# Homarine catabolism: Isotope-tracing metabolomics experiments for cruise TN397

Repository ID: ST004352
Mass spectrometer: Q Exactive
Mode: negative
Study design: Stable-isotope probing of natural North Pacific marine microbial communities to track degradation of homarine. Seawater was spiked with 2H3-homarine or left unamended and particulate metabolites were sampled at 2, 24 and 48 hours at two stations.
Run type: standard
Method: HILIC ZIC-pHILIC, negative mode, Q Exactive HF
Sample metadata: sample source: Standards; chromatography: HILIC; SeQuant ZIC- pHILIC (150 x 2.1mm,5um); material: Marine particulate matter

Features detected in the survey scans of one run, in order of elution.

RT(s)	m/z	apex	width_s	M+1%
815	137.071	5.1e4	14	-
815	141.030	5.0e4	18	-
815	135.038	4.9e4	16	-
815	96.019	4.9e4	73	-
815	61.009	4.5e4	6	-
815	80.011	4.2e4	13	-
816	61.004	6.0e4	10	-
817	134.046	6.2e4	25	-
817	122.071	5.9e4	16	-
817	93.020	4.4e4	24	-
817	123.067	4.2e4	43	-
818	61.017	3.4e5	15	-
818	466.003	6.6e4	16	-
818	149.962	4.9e4	18	-
819	98.024	2.9e5	18	-
819	94.004	1.3e5	5	-
819	119.035	5.3e4	33	-
819	199.074	4.9e4	23	-
819	118.004	4.4e4	15	-
819	110.035	4.1e5	31	-
819	84.019	2.0e5	13	-
819	199.062	6.5e4	16	-
819	137.054	6.1e4	19	-
819	213.089	5.8e4	14	-
819	180.077	5.4e4	14	-
819	109.003	3.9e4	18	-
820	61.027	8.5e4	36	-
820	426.023	8.3e4	24	-
823	132.983	4.8e5	28	-
823	95.979	2.2e5	94	-
823	83.993	5.9e4	32	-
824	147.056	5.5e4	24	-
824	149.054	4.5e4	28	-
825	158.035	5.1e4	32	-
826	206.952	9.7e4	56	-
827	61.005	7.8e4	12	-
827	80.916	6.2e4	58	-
829	111.019	1.9e5	61	-
829	200.058	5.3e4	25	-
829	171.138	3.8e4	17	-
830	123.055	3.8e5	19	-
830	108.044	4.7e4	22	-
830	122.024	4.5e4	23	-
831	98.024	2.5e5	67	-
831	93.045	6.4e4	32	-
831	149.054	4.7e4	9	-
831	137.071	4.4e4	9	-
831	117.928	4.2e4	16	-
833	61.001	2.8e5	9	-
833	157.011	4.4e4	12	-
834	93.020	5.1e4	15	-
835	112.014	5.0e4	32	-
835	213.089	4.9e4	23	-
835	587.018	4.7e4	9	-
835	96.984	3.8e4	6	-
836	282.021	2.0e5	11	-
836	154.061	3.9e4	12	-
837	61.017	5.0e5	19	-
837	117.019	9.5e4	10	-
838	82.048	5.1e4	11	-
838	162.030	4.9e4	26	-
838	96.019	3.8e4	16	-
841	83.032	4.2e4	17	-
842	188.094	5.4e4	11	-
844	176.046	5.5e4	6	-
844	204.089	5.3e4	40	-
844	141.066	4.4e4	9	-
844	119.035	4.2e4	5	-
845	85.003	4.6e4	5	-
845	211.074	4.5e4	34	-
845	199.062	4.4e4	8	-
845	174.940	4.0e4	9	-
845	117.091	3.9e4	8	-
846	105.045	5.0e5	9	-
847	226.927	1.5e5	14	-
847	228.925	7.0e4	16	-
847	116.922	4.2e4	6	-
847	164.065	4.2e4	7	-
848	114.925	9.8e4	9	-
848	284.918	5.5e4	16	-
849	76.987	2.3e5	17	-
849	190.940	1.2e5	9	-
849	97.003	5.6e4	84	-
849	96.019	4.7e4	7	-
849	187.946	4.6e4	14	-
850	123.030	5.2e4	24	-
850	93.028	4.5e4	14	-
851	71.013	1.5e5	18	-
851	154.061	6.4e4	28	-
852	125.071	4.9e4	24	-
853	61.002	2.1e5	8	-
853	61.027	1.0e5	18	-
853	169.051	4.9e4	5	-
853	158.035	4.1e4	20	-
854	122.035	4.8e5	31	-
854	362.051	3.4e5	13	14
854	61.037	9.0e4	24	-
854	85.040	6.1e4	26	-
854	115.050	5.6e4	52	-
854	200.057	4.1e4	5	-
856	180.521	5.8e4	9	-
856	129.055	5.2e4	46	-
856	157.011	4.8e4	44	-
856	171.138	4.0e4	21	-
856	259.023	5.2e5	14	7
857	61.036	1.0e5	29	-
857	168.981	4.4e4	12	-
858	191.057	5.6e4	32	-
858	149.035	4.3e4	10	-
858	78.918	3.9e4	7	-
860	220.971	5.4e4	10	-
860	93.000	4.7e4	20	-
862	85.003	5.5e4	14	-
862	134.046	5.1e4	31	-
863	527.959	9.4e4	14	-
864	190.974	1.6e5	100	-
864	103.998	6.3e4	52	-
864	112.014	4.6e4	44	-
864	211.074	4.0e4	10	-
865	76.987	3.5e5	6	-
865	742.070	1.4e5	14	30
865	194.906	5.3e4	15	-
865	117.020	3.9e4	7	-
865	132.039	3.8e4	8	-
866	309.507	7.9e4	22	-
866	214.080	5.9e4	31	-
866	198.956	3.9e4	16	-
867	213.074	6.3e4	11	-
867	114.055	5.4e4	20	-
868	82.029	5.3e5	16	-
868	196.063	5.1e4	19	-
868	149.054	4.9e4	32	-
868	239.106	4.7e4	6	-
868	96.019	4.7e4	20	-
868	125.071	4.6e4	29	-
868	93.028	4.6e4	12	-
868	155.036	4.4e4	11	-
868	226.073	4.1e4	5	-
868	200.057	3.9e4	14	-
869	263.476	7.5e4	16	-
869	156.942	4.6e4	28	-
869	61.002	1.7e5	7	-
869	213.089	5.7e4	16	-
869	179.057	5.4e4	11	-
869	153.030	4.0e4	10	-
869	141.066	4.0e4	11	-
870	159.031	6.6e4	12	-
870	135.019	4.3e4	74	-
871	192.972	7.2e4	38	-
871	191.975	6.5e4	40	-
871	94.963	5.3e4	44	-
873	61.017	5.2e5	8	-
873	109.941	4.4e4	41	-
874	148.961	2.3e5	76	19
875	214.080	4.8e4	12	-
876	93.045	5.3e4	29	-
876	121.059	4.6e4	17	-
876	99.055	4.2e4	16	-
876	199.074	4.0e4	27	-
877	101.023	3.9e5	36	10
878	172.976	7.3e4	28	-
878	171.138	4.8e4	44	-
880	135.944	3.4e5	96	-
880	61.037	5.1e4	9	-
882	194.906	4.8e4	11	-
883	179.057	5.4e4	9	-
883	158.035	5.3e4	24	-
883	93.028	4.4e4	8	-
884	135.970	4.0e4	22	-
885	61.004	7.0e4	15	-
886	107.024	3.8e5	74	-
886	76.987	2.3e5	10	-
886	61.036	8.3e4	12	-
886	143.035	6.3e4	22	-
886	231.000	5.7e4	19	-
886	196.063	5.3e4	16	-
886	154.062	5.2e4	6	-
886	176.057	3.9e4	6	-
886	123.030	3.8e4	11	-
887	122.035	4.1e5	26	-
887	178.950	1.2e5	8	-
887	305.069	8.2e4	12	-
888	96.019	4.1e4	8	-
888	139.969	3.8e4	10	-
889	611.146	2.2e5	14	31
889	61.002	2.2e5	7	-
889	61.998	1.4e5	43	-
890	191.019	3.4e5	18	-
890	79.956	2.1e5	12	-
890	212.989	8.6e4	9	-
890	99.008	4.3e4	56	-
891	94.040	6.6e4	17	-
891	111.008	5.4e4	13	-
891	91.039	4.6e4	30	-
892	61.027	7.5e4	17	-
893	61.037	7.1e4	6	-
893	216.897	5.7e4	10	-
894	136.939	3.7e5	19	-
894	689.089	1.5e5	14	23
894	344.041	1.5e5	11	-
894	138.937	5.5e4	28	-
894	98.955	2.9e5	19	-
894	137.940	1.8e5	77	-
894	179.057	4.7e4	17	-
894	123.030	4.6e4	10	-
894	355.025	4.2e4	15	-
895	118.941	7.0e4	19	-
895	97.958	5.8e4	19	-
896	184.985	8.2e4	24	-
896	68.024	5.6e4	25	-
896	61.004	5.1e4	6	-
897	152.917	1.1e5	19	-
898	82.040	4.7e5	7	-
898	210.908	6.9e4	13	-
901	101.023	3.8e5	32	-
902	112.014	5.1e4	16	-
902	125.071	4.7e4	6	-
903	194.930	9.8e4	20	-
903	214.080	7.7e4	20	-
903	237.124	5.0e4	76	-
903	96.044	5.0e4	55	-
903	126.030	4.9e4	75	-
903	252.921	4.5e4	25	-
903	176.932	4.1e4	15	-
904	176.082	4.8e4	24	-
904	230.105	4.3e4	7	-
904	199.074	3.8e4	14	-
906	157.011	5.7e4	34	-
906	213.089	4.5e4	10	-
906	200.057	4.3e4	14	-
907	143.035	6.0e4	12	-
907	117.020	5.7e4	6	-
907	109.941	4.0e4	11	-
908	88.987	7.9e4	18	-
909	61.027	7.5e4	19	-
909	188.057	5.1e4	8	-
909	172.957	4.2e4	18	-
909	150.959	4.0e4	19	-
910	82.040	5.1e5	17	-
910	120.056	4.8e5	19	-
910	93.045	5.3e4	17	-
910	196.062	4.0e4	15	-
912	228.070	4.1e4	9	-
913	61.027	7.8e4	11	-
914	61.002	1.5e5	5	-
915	237.125	4.7e4	5	-
915	114.055	4.3e4	33	-
916	134.981	1.9e5	48	-
917	102.988	4.3e4	19	-
917	207.953	4.1e4	71	-
918	76.987	2.9e5	5	-
918	214.081	6.3e4	18	-
918	97.003	3.9e4	11	-
919	61.037	5.8e4	10	-
920	96.959	4.6e5	17	-
921	61.027	8.4e4	7	-
921	205.160	5.2e4	55	-
921	84.044	4.9e4	42	-
922	156.942	4.4e4	34	-
923	94.992	4.7e4	14	-
923	141.030	4.2e4	30	-
923	98.955	4.0e4	7	-
923	85.003	3.8e4	6	-
924	82.040	5.0e5	7	-
924	122.035	4.1e5	19	-
925	185.083	7.3e4	10	-
925	199.074	3.8e4	15	-
926	91.039	4.6e4	16	-
926	171.138	4.0e4	6	-
927	166.965	1.6e5	13	-
927	149.054	4.4e4	17	-
929	214.082	6.3e4	13	-
930	61.027	7.8e4	22	-
930	179.057	5.1e4	12	-
930	83.993	4.8e4	30	-
930	203.094	4.3e4	19	-
930	112.985	3.9e4	5	-
931	93.972	5.0e4	15	-
931	205.073	4.8e4	27	-
931	149.035	4.1e4	7	-
933	199.062	4.7e4	8	-
933	213.089	4.5e4	12	-
933	272.925	4.0e4	10	-
936	171.138	4.6e4	22	-
938	61.043	4.7e4	11	-
938	174.940	4.4e4	19	-
939	81.045	5.3e5	36	-
939	122.035	4.6e5	14	-
939	98.024	2.3e5	54	-
939	115.014	6.8e4	12	-
939	213.089	6.1e4	9	-
939	191.019	4.2e4	23	-
939	123.067	3.8e4	10	-
940	61.009	4.4e4	8	-
940	80.024	4.2e4	10	-
940	158.035	4.2e4	27	-
940	188.094	4.1e4	12	-
941	96.976	1.0e5	98	-
942	169.051	4.9e4	71	-
942	61.037	4.5e4	9	-
942	211.074	4.3e4	11	-
942	125.071	4.0e4	11	-
942	230.105	4.0e4	7	-
943	123.055	4.4e5	105	-
943	121.059	5.3e4	14	-
943	149.054	5.2e4	12	-
943	108.032	4.9e4	18	-
943	141.066	4.8e4	21	-
943	237.089	4.6e4	32	-
943	255.100	4.4e4	9	-
943	167.057	4.1e4	15	-
943	201.089	3.9e4	8	-
944	61.018	3.7e5	9	-
944	157.012	3.9e4	6	-
945	214.081	5.8e4	14	-
945	172.957	4.5e4	41	-
946	89.980	3.8e4	8	-
946	98.966	1.0e5	129	-
946	240.871	5.8e4	17	-
946	237.871	4.5e4	15	-
946	165.041	3.9e4	10	-
947	101.023	4.0e5	40	-
947	176.057	5.2e4	34	-
947	199.062	4.2e4	23	-
948	234.872	6.0e4	8	-
948	61.005	5.0e4	7	-
948	137.071	4.0e4	8	-
950	94.992	4.3e4	19	-
950	80.011	4.3e4	10	-
950	162.030	3.9e4	9	-
953	135.970	4.0e4	27	-
954	214.080	6.9e4	14	-
955	61.009	4.4e4	11	-
955	228.070	4.0e4	6	-
956	168.041	4.3e4	10	-
956	66.017	4.2e4	7	-
959	112.985	5.5e4	18	-
959	115.006	4.7e4	19	-
959	156.041	4.1e4	12	-
959	177.041	3.8e4	9	-
959	123.055	4.3e5	75	-
959	124.051	4.0e5	85	-
959	186.078	2.4e5	36	-
959	116.024	2.0e5	101	-
959	177.078	2.0e5	25	-
959	137.035	1.9e5	40	-
959	172.062	1.8e5	24	-
959	190.073	1.4e5	34	-
959	198.078	1.4e5	17	-
959	216.089	1.1e5	17	-
959	213.089	7.3e4	14	-
959	126.030	7.3e4	10	-
959	179.057	7.2e4	8	-
959	205.073	7.0e4	5	-
959	147.030	6.9e4	19	-
959	149.054	6.1e4	98	-
959	137.054	6.1e4	13	-
959	172.051	4.4e4	10	-
959	102.988	4.3e4	9	-
959	83.032	4.2e4	11	-
959	103.029	4.1e4	5	-
959	102.019	4.0e4	15	-
960	161.046	1.7e5	14	-
960	172.976	8.8e4	74	-
960	96.044	7.0e4	21	-
960	196.063	6.0e4	54	-
960	199.074	5.7e4	18	-
960	149.962	5.1e4	81	-
960	137.071	4.8e4	21	-
961	76.990	4.1e5	188	-
961	93.020	7.5e4	13	-
961	176.046	5.1e4	56	-
961	85.003	4.5e4	21	-
962	87.008	1.7e5	170	-
962	61.998	1.5e5	14	-
962	176.083	7.4e4	18	-
962	123.030	4.4e4	16	-
962	205.159	4.3e4	14	-
963	119.061	9.4e4	44	-
963	95.060	8.1e4	26	-
963	68.024	8.1e4	16	-
963	214.081	8.1e4	16	-
963	132.019	7.6e4	15	-
963	112.014	6.6e4	30	-
963	165.041	4.7e4	19	-
963	93.000	3.9e4	14	-
964	61.002	1.7e5	7	-
964	119.035	6.6e4	21	-
964	94.040	6.1e4	46	-
964	96.019	6.0e4	22	-
964	229.084	5.5e4	22	-
964	84.044	5.1e4	30	-
965	110.035	4.4e5	168	-
965	76.003	2.2e5	17	-
965	111.019	2.1e5	43	-
965	158.047	9.4e4	14	-
965	203.093	7.7e4	17	-
965	162.030	5.4e4	7	-
965	156.942	4.3e4	23	-
965	131.044	4.3e4	22	-
